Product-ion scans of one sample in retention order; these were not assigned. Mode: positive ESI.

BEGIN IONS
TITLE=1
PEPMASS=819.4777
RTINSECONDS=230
99.0151 18
103.0466 14
111.0165 36
115.0485 25
143.0464 100
175.0762 24
229.1279 18
243.1438 17
368.0421 27
382.0583 24
495.1453 20
509.1627 16
622.2490 19
636.2642 16
END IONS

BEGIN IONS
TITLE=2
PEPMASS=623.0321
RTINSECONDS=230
289.9318 4
331.9438 9
351.9496 6
393.9635 18
413.9717 10
415.9655 12
455.9838 15
457.9787 5
475.9901 18
477.9854 31
540.0039 84
541.0076 10
558.0145 28
623.0315 100
END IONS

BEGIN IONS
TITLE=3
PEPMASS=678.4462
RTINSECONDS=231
260.1487 1
434.2621 1
452.2727 16
453.2766 5
454.2789 1
547.3494 28
548.3517 10
549.3524 3
565.3604 15
566.3632 6
567.3643 1
578.3968 1
676.4285 1
678.4463 100
END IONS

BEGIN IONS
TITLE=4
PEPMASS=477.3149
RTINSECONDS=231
201.1096 4
282.1490 1
297.1390 1
337.1552 2
338.2138 1
339.1867 1
339.2221 2
377.1867 1
402.2923 13
403.2937 5
404.1905 1
406.2020 1
475.3155 1
477.3152 100
END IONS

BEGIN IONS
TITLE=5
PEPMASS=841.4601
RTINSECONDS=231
389.2599 3
402.2913 1
425.2103 8
426.2145 2
439.2260 4
440.2296 1
453.2064 2
667.3603 2
668.3666 1
741.4050 2
764.4038 7
765.4071 2
769.4361 2
841.4593 100
END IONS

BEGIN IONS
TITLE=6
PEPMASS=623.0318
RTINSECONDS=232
289.9316 5
331.9448 8
351.9521 7
393.9641 16
413.9701 9
415.9684 11
455.9834 16
457.9793 5
475.9890 17
477.9854 32
540.0045 85
541.0067 9
558.0149 26
623.0314 100
END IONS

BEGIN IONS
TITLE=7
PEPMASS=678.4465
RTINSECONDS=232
260.1510 1
434.2633 1
452.2735 17
453.2747 5
454.2805 1
547.3489 28
548.3533 9
549.3566 2
565.3610 14
566.3652 6
567.3693 1
578.3943 2
582.2841 1
678.4460 100
END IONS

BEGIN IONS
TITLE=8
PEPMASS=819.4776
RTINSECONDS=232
99.0148 19
103.0466 19
111.0165 43
115.0483 29
143.0464 100
175.0764 29
229.1276 21
368.0424 25
382.0579 32
384.0572 15
495.1461 24
509.1613 22
622.2470 23
636.2661 18
END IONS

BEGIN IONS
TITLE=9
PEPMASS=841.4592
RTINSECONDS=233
156.0797 1
389.2607 4
402.2906 2
425.2091 9
426.2139 2
438.2685 1
439.2273 4
667.3615 2
741.4056 2
742.4039 1
764.4056 4
765.4067 1
769.4393 2
841.4594 100
END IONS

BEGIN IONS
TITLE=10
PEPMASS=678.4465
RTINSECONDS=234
260.1496 1
337.2091 1
434.2656 1
452.2729 18
453.2765 5
454.2749 1
547.3489 32
548.3535 12
549.3518 1
565.3618 15
566.3664 6
578.3915 1
591.3630 1
678.4465 100
END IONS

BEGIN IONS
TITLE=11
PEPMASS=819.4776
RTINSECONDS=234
99.0151 22
101.0303 12
111.0161 52
115.0486 28
143.0464 100
175.0766 24
193.1041 13
225.1317 14
229.1263 18
243.1442 15
368.0391 11
382.0581 14
402.2910 15
438.2685 11
END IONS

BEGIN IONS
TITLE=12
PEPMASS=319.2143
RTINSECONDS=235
81.0372 4
105.0410 12
109.0741 4
145.0758 5
147.0925 5
159.0914 4
275.1832 4
319.2136 100
END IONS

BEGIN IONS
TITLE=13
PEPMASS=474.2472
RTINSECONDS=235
402.2914 100
403.2950 23
404.2994 3
438.2694 80
439.2727 20
440.2681 22
441.2720 3
END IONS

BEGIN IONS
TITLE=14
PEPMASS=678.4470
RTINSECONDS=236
319.2156 2
400.2748 3
440.2717 2
452.2732 16
453.2792 4
547.3500 27
548.3540 9
549.3654 2
565.3605 17
566.3619 6
567.3694 1
591.3635 3
675.4473 1
678.4456 100
END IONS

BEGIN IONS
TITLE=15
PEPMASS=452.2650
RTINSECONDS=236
88.0448 5
120.0754 20
348.2813 26
349.2847 6
362.2980 8
384.2596 100
385.2629 25
386.2575 29
398.2757 34
399.2791 9
400.2736 10
416.2870 10
420.2373 12
422.2346 8
END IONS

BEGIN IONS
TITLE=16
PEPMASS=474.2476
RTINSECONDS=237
402.2914 70
403.2947 17
438.2699 100
439.2731 24
440.2677 31
441.2694 4
END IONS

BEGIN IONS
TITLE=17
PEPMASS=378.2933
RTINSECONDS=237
83.0542 5
107.0573 8
109.0731 6
121.0752 8
135.0560 12
138.1037 23
148.0891 6
166.1014 94
167.1044 8
177.1433 8
184.1137 100
185.1169 10
195.1559 6
378.2935 17
END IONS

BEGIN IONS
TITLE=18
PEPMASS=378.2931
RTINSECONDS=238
83.0537 5
107.0575 9
109.0729 6
121.0747 10
135.0556 10
138.1036 24
148.0888 7
166.1015 91
167.1048 9
177.1439 7
184.1136 100
185.1170 9
195.1558 4
378.2928 18
END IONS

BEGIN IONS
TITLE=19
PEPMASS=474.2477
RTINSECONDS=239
402.2917 51
403.2953 12
438.2697 100
439.2732 26
440.2675 30
441.2708 4
END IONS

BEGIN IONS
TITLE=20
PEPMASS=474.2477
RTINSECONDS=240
402.2913 55
403.2948 13
438.2693 100
439.2724 25
440.2675 30
441.2702 5
END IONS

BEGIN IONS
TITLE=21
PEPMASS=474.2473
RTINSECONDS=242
402.2913 47
403.2950 11
438.2693 100
439.2727 24
440.2675 30
441.2710 5
END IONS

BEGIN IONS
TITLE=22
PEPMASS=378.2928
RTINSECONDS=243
83.0537 6
107.0572 9
109.0732 6
121.0750 9
125.0701 5
135.0559 11
138.1036 26
148.0891 6
166.1013 92
167.1047 10
177.1437 7
184.1137 100
185.1170 10
378.2928 18
END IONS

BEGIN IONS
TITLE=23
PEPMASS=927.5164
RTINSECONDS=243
402.2918 5
438.2697 100
439.2733 26
440.2680 30
441.2710 7
474.2473 26
475.2509 7
476.2445 16
477.2480 4
478.2431 2
894.3082 3
END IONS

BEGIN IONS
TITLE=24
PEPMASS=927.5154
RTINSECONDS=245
402.2916 5
438.2698 100
439.2732 25
440.2679 30
441.2707 7
474.2475 32
475.2507 8
476.2450 20
477.2484 5
478.2445 3
894.3073 3
END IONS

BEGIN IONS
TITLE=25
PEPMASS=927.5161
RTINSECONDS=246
402.2928 5
438.2697 100
439.2729 27
440.2679 32
441.2697 8
474.2471 33
475.2501 9
476.2449 20
477.2480 5
478.2416 3
894.3091 3
END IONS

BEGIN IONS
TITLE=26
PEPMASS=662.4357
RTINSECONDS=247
210.1315 6
262.1283 20
267.1083 5
308.1743 4
376.2018 21
377.2057 4
380.1999 6
422.2469 19
423.2470 5
489.2892 9
535.3345 11
536.3380 4
616.3932 7
662.4355 100
END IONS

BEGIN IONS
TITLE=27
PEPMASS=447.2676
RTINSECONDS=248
88.0447 4
102.0625 4
120.0755 14
129.0532 3
131.0251 4
321.1234 3
348.2806 9
362.2966 3
384.2595 100
398.2763 32
420.2391 14
434.2534 5
444.3340 4
447.2671 98
END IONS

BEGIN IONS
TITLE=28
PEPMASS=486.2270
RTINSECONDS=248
120.0754 28
382.2438 35
396.2601 11
418.2218 100
419.2247 26
420.2194 58
421.2222 10
432.2378 34
433.2416 9
434.2354 20
450.2481 12
452.2470 9
454.1992 17
456.1960 20
END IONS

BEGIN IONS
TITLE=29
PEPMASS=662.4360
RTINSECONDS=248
210.1313 3
262.1275 23
267.1063 4
308.1745 6
376.2019 23
377.2055 4
380.1960 5
422.2451 20
423.2482 4
489.2909 9
535.3333 12
536.3332 4
616.3945 8
662.4354 100
END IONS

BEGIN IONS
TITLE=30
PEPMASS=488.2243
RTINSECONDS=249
120.0753 31
382.2435 38
384.2416 12
396.2602 12
418.2217 100
419.2251 26
420.2194 60
421.2226 15
422.2174 10
432.2379 35
434.2353 21
450.2493 12
454.1991 17
456.1966 15
END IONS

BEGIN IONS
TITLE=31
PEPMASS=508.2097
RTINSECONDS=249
400.2754 5
436.2536 100
437.2568 23
438.2512 25
439.2534 4
472.2307 40
473.2350 9
474.2289 24
475.2321 3
505.3103 17
506.3134 6
END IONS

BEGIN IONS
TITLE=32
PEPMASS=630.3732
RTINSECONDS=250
99.0143 19
127.0499 42
128.0512 5
182.1353 6
210.1313 8
232.1140 8
276.1081 13
377.2326 9
390.1825 38
391.1868 10
503.2725 14
504.2752 5
567.1552 5
630.3718 100
END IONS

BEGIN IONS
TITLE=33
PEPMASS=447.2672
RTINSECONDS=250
88.0445 4
102.0612 3
120.0758 11
129.0517 3
226.0892 7
321.1188 4
348.2798 7
362.2963 3
384.2594 98
398.2758 32
416.2871 3
420.2375 10
434.2533 3
447.2663 100
END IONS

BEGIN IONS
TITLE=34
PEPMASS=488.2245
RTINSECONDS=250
120.0754 33
382.2438 38
383.2470 9
384.2415 11
396.2596 12
418.2215 100
419.2250 24
420.2190 60
421.2222 14
432.2380 34
434.2354 21
450.2490 10
454.1995 15
456.1967 14
END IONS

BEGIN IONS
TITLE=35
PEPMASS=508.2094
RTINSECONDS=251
400.2743 5
436.2538 100
437.2574 21
438.2514 27
439.2560 3
472.2316 41
473.2346 10
474.2289 24
475.2303 4
505.3116 22
506.3126 10
END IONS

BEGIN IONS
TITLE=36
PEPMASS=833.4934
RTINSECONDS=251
75.0109 8
85.0331 6
99.0147 20
101.0304 6
111.0164 38
115.0484 24
137.1078 11
143.0466 100
144.0501 10
175.0760 27
207.1207 16
225.1323 21
243.1441 32
485.3066 8
END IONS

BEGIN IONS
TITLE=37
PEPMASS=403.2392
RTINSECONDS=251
81.0390 2
103.0251 2
105.0418 6
106.0560 2
109.0748 2
145.0762 2
177.1060 2
276.1795 8
277.0937 3
336.2801 5
350.2925 2
400.2761 23
401.2764 14
403.2392 100
END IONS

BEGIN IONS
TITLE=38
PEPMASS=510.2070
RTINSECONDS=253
219.1947 3
237.2067 4
400.2765 6
436.2540 100
437.2577 26
438.2519 30
439.2553 7
472.2317 41
473.2348 11
474.2288 25
475.2336 7
476.2278 4
END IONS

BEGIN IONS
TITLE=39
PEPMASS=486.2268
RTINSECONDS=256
120.0753 27
382.2437 35
384.2422 8
396.2601 9
418.2215 100
419.2255 23
420.2193 55
421.2223 10
432.2379 34
433.2408 9
434.2352 19
450.2492 9
454.1992 20
456.1971 19
END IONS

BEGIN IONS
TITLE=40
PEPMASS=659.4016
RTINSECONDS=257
85.0331 16
99.0149 23
101.0308 16
111.0168 42
115.0486 33
137.1079 16
141.0670 15
143.0466 100
147.0935 12
165.1059 12
175.0754 15
207.1211 37
225.1321 32
243.1443 26
END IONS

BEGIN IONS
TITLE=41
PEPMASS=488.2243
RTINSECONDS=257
120.0756 33
382.2448 32
383.2465 9
384.2412 9
396.2609 10
418.2222 100
419.2257 22
420.2198 59
421.2232 15
432.2383 36
434.2354 21
454.1991 21
456.1962 22
468.2160 9
END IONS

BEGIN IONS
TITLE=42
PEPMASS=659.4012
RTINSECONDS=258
75.0106 12
85.0335 13
99.0143 23
101.0307 11
111.0165 38
115.0476 33
137.1090 18
141.0671 13
143.0465 100
165.1043 16
175.0759 17
207.1210 30
225.1329 28
243.1432 27
END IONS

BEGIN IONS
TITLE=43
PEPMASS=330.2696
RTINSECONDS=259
79.0216 3
91.0244 4
93.0395 2
95.0552 3
103.0264 5
105.0413 100
106.0451 11
117.0429 2
119.0576 3
122.0700 9
131.0606 4
145.0780 4
148.0534 4
330.2696 12
END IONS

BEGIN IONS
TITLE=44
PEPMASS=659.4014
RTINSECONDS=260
85.0330 11
99.0150 25
111.0170 44
115.0486 29
137.1082 18
141.0672 15
143.0468 100
147.0944 12
161.1111 13
165.1052 14
175.0764 18
207.1200 36
225.1326 32
243.1445 29
END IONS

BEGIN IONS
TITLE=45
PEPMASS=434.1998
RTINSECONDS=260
153.0379 11
166.0474 4
338.1612 3
344.2323 20
345.2346 5
380.2101 100
381.2134 25
382.2078 31
383.2110 4
398.2211 33
399.2249 7
400.2188 10
416.1868 3
434.1994 6
END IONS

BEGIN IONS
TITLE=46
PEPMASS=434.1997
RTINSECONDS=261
152.0303 3
153.0381 14
166.0474 5
338.1610 3
344.2321 24
345.2353 6
380.2102 100
381.2134 25
382.2081 32
383.2100 5
398.2213 29
399.2250 7
400.2190 10
434.1999 5
END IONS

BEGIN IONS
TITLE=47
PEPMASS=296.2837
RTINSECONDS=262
83.0542 15
88.0807 15
97.0715 8
121.0749 7
135.0932 8
142.0989 12
149.1105 7
156.1158 35
170.1334 23
184.1498 19
198.1673 8
212.1834 11
226.2019 10
296.2836 100
END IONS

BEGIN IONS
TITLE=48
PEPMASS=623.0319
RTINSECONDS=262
289.9305 6
331.9446 10
351.9521 6
393.9644 17
413.9704 13
415.9682 12
455.9832 18
475.9897 19
477.9856 33
538.2555 5
540.0043 87
541.0063 11
558.0154 28
623.0320 100
END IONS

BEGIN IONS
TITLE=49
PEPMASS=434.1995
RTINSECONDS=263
153.0379 11
166.0469 4
338.1624 3
344.2323 20
345.2346 5
380.2102 100
381.2134 24
382.2079 31
383.2120 5
398.2212 32
399.2244 7
400.2192 10
416.1883 3
434.1997 5
END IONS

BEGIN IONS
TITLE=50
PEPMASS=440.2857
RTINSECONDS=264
153.0381 5
344.2321 6
345.2355 6
381.2142 11
382.2076 42
383.2110 23
384.2083 11
385.2065 3
400.2200 14
401.2206 7
402.2164 3
404.3074 100
405.3101 25
440.2855 89
END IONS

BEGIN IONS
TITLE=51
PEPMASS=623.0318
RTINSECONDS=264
331.9450 9
393.9646 18
413.9699 10
415.9673 12
455.9814 16
475.9901 17
477.9853 32
538.2557 25
540.0040 93
541.0075 10
558.0154 28
565.2437 19
566.2490 10
623.0321 100
END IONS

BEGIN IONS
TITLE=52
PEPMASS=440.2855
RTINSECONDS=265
153.0379 6
344.2316 6
345.2365 4
346.2327 2
381.2143 10
382.2079 38
383.2107 20
384.2082 10
400.2188 11
401.2221 4
404.3073 100
405.3104 26
406.3125 3
440.2850 85
END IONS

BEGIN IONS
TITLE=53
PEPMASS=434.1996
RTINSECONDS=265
152.0303 3
153.0380 12
166.0470 4
344.2324 21
345.2352 4
380.2100 100
381.2135 26
382.2080 33
383.2108 5
398.2211 31
399.2241 7
400.2192 11
416.1875 3
434.1989 5
END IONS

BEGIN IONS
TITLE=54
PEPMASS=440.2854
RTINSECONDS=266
382.2081 10
383.2094 5
384.2084 3
400.2188 3
404.3069 100
405.3101 25
406.3143 3
440.2843 36
END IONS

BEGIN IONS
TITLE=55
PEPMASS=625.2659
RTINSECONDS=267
393.9644 3
413.9724 2
455.9835 3
475.9896 3
477.9853 6
538.2559 6
540.0043 14
541.0079 3
558.0137 5
565.2443 4
566.2485 2
622.0283 100
623.0312 25
625.2651 10
END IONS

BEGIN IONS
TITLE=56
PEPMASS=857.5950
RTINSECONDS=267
404.3073 100
405.3107 25
406.3129 3
440.2851 61
441.2886 16
442.2833 18
443.2863 3
855.4739 3
END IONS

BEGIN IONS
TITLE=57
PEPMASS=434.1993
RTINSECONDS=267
152.0311 3
153.0378 15
166.0478 3
344.2320 23
345.2339 4
380.2105 100
381.2134 26
382.2079 32
383.2097 5
398.2218 25
399.2252 7
400.2184 9
416.1865 3
434.1990 3
END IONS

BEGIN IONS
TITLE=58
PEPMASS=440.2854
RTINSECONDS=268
404.3071 100
405.3107 24
406.3135 3
440.2849 27
END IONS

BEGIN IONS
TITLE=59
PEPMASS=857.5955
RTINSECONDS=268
404.3074 100
405.3111 26
406.3136 3
440.2852 61
441.2890 16
442.2836 19
443.2863 4
END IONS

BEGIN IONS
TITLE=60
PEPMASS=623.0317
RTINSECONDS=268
254.2337 16
393.9641 16
413.9720 11
415.9674 10
455.9824 15
475.9882 16
477.9861 30
521.2524 9
538.2557 25
540.0044 78
558.0153 27
565.2433 18
566.2495 10
623.0315 100
END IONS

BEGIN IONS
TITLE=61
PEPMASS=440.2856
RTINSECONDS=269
404.3075 100
405.3110 28
406.3147 4
440.2848 31
END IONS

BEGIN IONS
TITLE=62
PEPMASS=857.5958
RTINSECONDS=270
404.3074 100
405.3112 25
406.3136 3
440.2855 64
441.2886 16
442.2833 19
443.2862 4
END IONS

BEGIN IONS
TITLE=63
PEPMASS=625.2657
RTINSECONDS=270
254.2341 5
393.9636 3
455.9838 3
475.9908 3
477.9863 6
538.2556 7
539.2588 3
540.0043 14
558.0155 5
565.2436 5
566.2492 3
622.0286 100
623.0317 25
625.2660 12
END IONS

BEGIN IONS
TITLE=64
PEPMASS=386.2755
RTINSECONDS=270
129.0527 4
281.1429 3
323.1899 6
350.2968 100
351.3009 23
352.3054 3
386.2758 31
END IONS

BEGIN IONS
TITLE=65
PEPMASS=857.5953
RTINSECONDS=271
404.3077 100
405.3110 25
406.3139 3
440.2856 20
441.2892 5
442.2828 6
END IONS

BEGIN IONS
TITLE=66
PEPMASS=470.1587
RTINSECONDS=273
153.0376 16
378.1948 73
379.1980 18
380.1911 23
414.1724 100
415.1754 28
416.1701 67
417.1729 17
418.1675 11
432.1801 44
433.1862 10
434.1805 25
468.1609 9
470.1588 8
END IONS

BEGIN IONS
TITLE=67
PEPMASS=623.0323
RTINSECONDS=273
254.2345 25
255.2374 5
415.9673 5
455.9824 5
475.9893 6
477.9859 13
531.2371 11
540.0047 41
551.2642 5
558.0161 11
559.2324 9
605.2756 22
606.2777 9
623.0316 100
END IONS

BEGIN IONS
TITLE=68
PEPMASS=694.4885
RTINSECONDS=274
276.2168 34
335.1378 15
339.1324 27
349.1539 12
367.1647 28
423.2308 13
424.2593 26
441.2388 13
480.2889 37
592.3804 39
593.3839 16
620.4153 65
621.4177 27
694.4872 100
END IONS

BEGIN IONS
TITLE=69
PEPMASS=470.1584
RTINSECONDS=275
153.0380 15
378.1947 73
379.1973 16
380.1923 23
414.1724 100
415.1757 28
416.1696 63
417.1732 17
418.1662 11
432.1803 45
433.1843 11
434.1794 26
438.2690 17
468.1586 10
END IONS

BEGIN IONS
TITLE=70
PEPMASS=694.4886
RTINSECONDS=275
276.2170 35
307.1037 13
335.1371 10
339.1344 33
367.1645 19
424.2606 23
441.2405 15
480.2930 22
592.3809 67
593.3856 23
601.2463 10
620.4139 60
621.4178 19
694.4880 100
END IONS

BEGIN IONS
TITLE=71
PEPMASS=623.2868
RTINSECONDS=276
254.2342 25
393.9645 20
413.9709 13
415.9662 14
455.9825 16
475.9890 21
477.9861 36
531.2367 20
540.0040 100
551.2621 13
558.0143 34
559.2328 15
605.2759 28
623.2864 96
END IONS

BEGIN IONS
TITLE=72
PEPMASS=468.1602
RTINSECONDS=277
153.0386 14
342.2167 7
378.1949 68
379.1990 14
380.1921 20
414.1725 100
415.1756 24
416.1700 58
417.1732 9
430.1676 15
432.1814 42
433.1853 8
434.1805 25
468.1612 9
END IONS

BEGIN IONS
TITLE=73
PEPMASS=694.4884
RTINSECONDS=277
276.2173 48
335.1365 13
339.1319 25
367.1654 24
424.2606 24
441.2422 17
480.2905 37
592.3824 57
593.3865 19
601.2455 19
620.4130 63
621.1838 33
621.4174 31
694.4875 100
END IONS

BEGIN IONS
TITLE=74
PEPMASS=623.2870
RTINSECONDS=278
254.2336 19
393.9632 12
455.9840 11
475.9904 13
477.9852 25
531.2377 19
540.0042 66
550.2551 13
551.2628 13
558.0154 20
559.2322 16
605.2760 27
606.2796 11
623.2867 100
END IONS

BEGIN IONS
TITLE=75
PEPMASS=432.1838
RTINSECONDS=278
126.0115 3
169.0350 8
170.0409 2
182.0434 8
360.2276 40
361.2311 10
396.2057 100
397.2091 26
398.2031 33
399.2064 5
432.1833 5
END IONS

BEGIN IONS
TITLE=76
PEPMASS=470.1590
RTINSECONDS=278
153.0374 22
378.1947 74
379.1984 20
380.1898 23
414.1711 100
415.1771 19
416.1682 58
417.1722 14
418.1729 8
432.1822 32
433.1878 11
434.1814 24
438.2694 81
470.1602 9
END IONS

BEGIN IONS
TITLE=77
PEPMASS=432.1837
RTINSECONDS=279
126.0115 3
168.0270 2
169.0343 9
170.0413 3
182.0435 8
360.2275 31
361.2302 7
396.2056 100
397.2091 27
398.2032 32
399.2067 5
432.1834 5
END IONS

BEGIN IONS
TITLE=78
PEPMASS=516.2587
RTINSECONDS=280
144.0781 2
362.2977 30
363.3012 8
398.2756 100
399.2789 26
400.2737 29
401.2774 5
434.2537 3
444.3036 12
445.3074 3
480.2812 23
481.2847 6
482.2793 7
END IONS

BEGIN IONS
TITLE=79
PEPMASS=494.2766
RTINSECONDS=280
144.0781 7
162.0906 15
362.2977 20
390.2933 8
398.2757 100
399.2792 27
400.2734 30
426.2717 43
427.2751 11
428.2697 13
434.2527 19
435.2569 6
436.2507 12
462.2492 8
END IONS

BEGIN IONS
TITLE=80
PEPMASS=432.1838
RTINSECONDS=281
126.0115 3
168.0267 2
169.0346 8
170.0414 2
182.0437 8
360.2274 23
361.2307 6
396.2055 100
397.2087 26
398.2031 33
399.2059 5
432.1833 4
END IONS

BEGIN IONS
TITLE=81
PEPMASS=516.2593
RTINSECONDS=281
362.2974 19
363.3013 5
398.2756 100
399.2790 26
400.2733 29
401.2762 5
444.3030 7
480.2813 21
481.2848 6
482.2789 6
END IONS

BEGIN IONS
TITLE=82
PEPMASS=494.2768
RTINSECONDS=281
162.0909 14
362.2974 14
390.2935 6
398.2757 100
399.2789 25
400.2734 29
426.2716 41
427.2750 11
428.2700 13
434.2536 20
435.2567 5
436.2508 13
462.2491 7
464.2464 5
END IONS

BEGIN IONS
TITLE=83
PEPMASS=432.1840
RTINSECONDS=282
126.0115 4
168.0268 2
169.0347 10
170.0413 3
182.0439 9
360.2278 26
361.2312 7
396.2058 100
397.2092 26
398.2034 32
399.2060 5
432.1833 4
END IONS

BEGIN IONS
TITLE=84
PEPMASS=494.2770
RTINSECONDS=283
162.0908 13
362.2978 9
398.2758 100
399.2794 25
400.2739 30
401.2767 5
426.2717 42
427.2752 11
428.2697 12
434.2534 18
435.2567 5
436.2509 12
462.2490 7
464.2471 5
END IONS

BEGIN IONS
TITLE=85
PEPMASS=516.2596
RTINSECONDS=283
362.2976 10
363.3013 2
398.2757 100
399.2791 25
400.2735 29
401.2763 5
444.3034 3
480.2811 22
481.2845 6
482.2793 7
END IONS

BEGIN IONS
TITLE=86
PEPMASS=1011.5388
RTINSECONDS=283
398.2757 22
399.2794 6
400.2737 7
434.2536 2
444.3036 4
480.2815 100
481.2851 27
482.2796 30
483.2819 8
516.2587 35
517.2621 10
518.2564 21
519.2594 5
520.2549 3
END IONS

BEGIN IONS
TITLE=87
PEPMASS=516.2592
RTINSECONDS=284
362.2971 10
363.3011 2
398.2758 100
399.2792 25
400.2738 29
401.2764 5
444.3031 3
480.2813 22
481.2845 6
482.2797 6
END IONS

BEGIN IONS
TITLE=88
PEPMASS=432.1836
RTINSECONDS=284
126.0113 3
169.0345 7
182.0438 7
360.2278 20
361.2313 5
396.2058 100
397.2091 25
398.2034 33
399.2057 5
432.1832 4
END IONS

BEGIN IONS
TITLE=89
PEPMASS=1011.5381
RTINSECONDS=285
398.2761 21
399.2789 5
400.2736 7
434.2540 2
444.3040 5
480.2820 100
481.2850 27
482.2799 32
483.2828 8
516.2593 38
517.2629 10
518.2570 22
519.2593 6
520.2547 3
END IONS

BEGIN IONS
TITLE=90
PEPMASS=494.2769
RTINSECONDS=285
102.0625 5
162.0907 12
362.2975 9
398.2757 100
399.2790 25
400.2736 29
401.2762 5
426.2718 41
427.2752 10
428.2699 12
434.2535 17
435.2572 5
436.2512 12
462.2492 7
END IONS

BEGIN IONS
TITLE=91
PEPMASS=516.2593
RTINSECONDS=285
362.2977 9
363.3011 2
398.2757 100
399.2791 25
400.2739 28
401.2762 5
444.3036 3
480.2811 21
481.2850 5
482.2795 6
END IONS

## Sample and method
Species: Lyngbya sp.
MS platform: impact HD
Setting: Puerto Rico
Material: cyanobacterial biomass
Extract: dichloromethane-methanol (2:1)
Dataset: Moorena bouillonii extracts
Tags: Cyanobacterium, Moorena bouillonii
